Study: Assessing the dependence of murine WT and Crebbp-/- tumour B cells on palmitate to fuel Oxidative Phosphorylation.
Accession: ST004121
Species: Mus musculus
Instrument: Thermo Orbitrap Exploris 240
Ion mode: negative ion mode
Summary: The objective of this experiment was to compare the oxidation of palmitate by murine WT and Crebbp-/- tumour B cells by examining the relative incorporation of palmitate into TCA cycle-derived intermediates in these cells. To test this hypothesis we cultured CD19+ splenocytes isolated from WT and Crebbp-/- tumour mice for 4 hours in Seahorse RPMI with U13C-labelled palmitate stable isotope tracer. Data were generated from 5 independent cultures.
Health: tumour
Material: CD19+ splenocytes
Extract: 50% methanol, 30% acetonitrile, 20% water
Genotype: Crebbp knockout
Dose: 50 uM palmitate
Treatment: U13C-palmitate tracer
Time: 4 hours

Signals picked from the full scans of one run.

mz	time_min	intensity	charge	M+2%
162.842	6.74	1.8e5	-	-
287.912	6.74	1.7e5	-	-
140.072	6.74	1.5e5	-	-
573.062	6.74	1.5e5	-	-
575.059	6.74	1.5e5	-	-
243.087	6.74	1.4e5	-	-
111.009	6.74	1.3e5	-	-
364.889	6.74	1.3e5	-	-
142.051	6.74	1.2e5	-	-
289.909	6.74	1.1e5	-	-
132.868	6.74	9.9e4	-	-
167.021	6.74	9.4e4	-	-
365.968	6.74	8.7e4	-	-
519.097	6.74	7.5e4	-	-
181.029	6.74	6.8e4	-	-
198.077	6.74	6.1e4	-	-
233.924	6.74	6.1e4	-	-
273.101	6.74	6.0e4	-	-
577.056	6.74	5.3e4	-	-
290.906	6.74	4.7e4	-	-
160.062	6.74	4.4e4	-	-
137.036	6.74	4.3e4	-	-
423.927	6.74	4.3e4	-	-
137.024	6.74	4.3e4	-	-
167.035	6.74	3.8e4	-	-
123.020	6.74	3.8e4	-	-
417.180	6.75	5.5e5	1	35
215.056	6.75	1.8e5	-	-
229.072	6.75	1.3e5	-	-
294.993	6.75	1.2e5	-	-
130.957	6.75	1.2e5	-	-
173.082	6.75	1.1e5	-	-
310.130	6.75	1.1e5	-	-
212.928	6.75	1.1e5	-	-
215.092	6.75	9.5e4	-	-
242.103	6.75	8.9e4	-	-
386.182	6.75	8.6e4	-	-
133.051	6.75	7.7e4	-	-
268.901	6.75	7.7e4	-	-
328.169	6.75	7.2e4	-	-
244.119	6.75	6.2e4	-	-
192.023	6.75	5.9e4	-	-
422.159	6.75	5.6e4	-	-
244.023	6.75	5.3e4	-	-
181.062	6.75	5.1e4	-	-
190.036	6.75	4.8e4	-	-
165.837	6.75	4.5e4	-	-
206.031	6.75	4.4e4	-	-
213.113	6.75	4.3e4	-	-
132.954	6.75	4.2e4	-	-
207.068	6.75	4.2e4	-	-
285.045	6.77	6.4e5	-	-
226.012	6.77	2.2e5	-	-
668.233	6.77	1.7e5	1	45
210.983	6.77	1.3e5	-	-
228.009	6.77	9.0e4	-	-
726.192	6.77	7.9e4	-	-
82.954	6.77	7.8e4	-	-
182.075	6.77	7.7e4	-	-
728.188	6.77	6.9e4	-	-
300.039	6.77	6.2e4	-	-
173.829	6.77	5.5e4	-	-
172.062	6.77	5.2e4	-	-
189.077	6.77	5.2e4	-	-
225.077	6.77	5.0e4	-	-
126.020	6.77	4.9e4	-	-
189.004	6.77	4.6e4	-	-
217.054	6.77	4.5e4	-	-
156.030	6.77	4.1e4	-	-
257.103	6.77	4.1e4	-	-
283.192	6.77	3.9e4	-	-
170.833	6.78	7.2e5	-	-
245.043	6.78	5.5e5	-	-
167.837	6.78	3.6e5	-	-
115.040	6.78	2.7e5	-	-
173.009	6.78	1.8e5	-	-
284.049	6.78	1.4e5	-	-
165.058	6.78	1.1e5	-	-
311.114	6.78	7.7e4	-	-
216.088	6.78	7.2e4	-	-
176.826	6.78	7.2e4	-	-
74.962	6.78	3.9e4	-	-
225.186	6.78	3.7e4	-	-
201.041	6.78	3.6e4	-	-
168.836	6.80	4.7e5	-	-
172.830	6.80	3.9e5	1	45
103.040	6.80	6.0e4	-	-
240.088	6.80	4.3e4	-	-
259.082	6.80	4.2e4	-	-
326.124	6.80	3.8e4	-	-
141.019	6.80	3.7e4	-	-
169.834	6.81	3.0e5	-	-
99.009	6.81	2.2e5	-	-
363.023	6.81	1.9e5	-	-
171.832	6.81	1.4e5	-	-
172.832	6.81	1.2e5	-	-
135.971	6.81	1.1e5	-	-
362.026	6.81	6.0e4	-	-
167.053	6.81	5.7e4	-	-
169.123	6.81	4.0e4	-	-
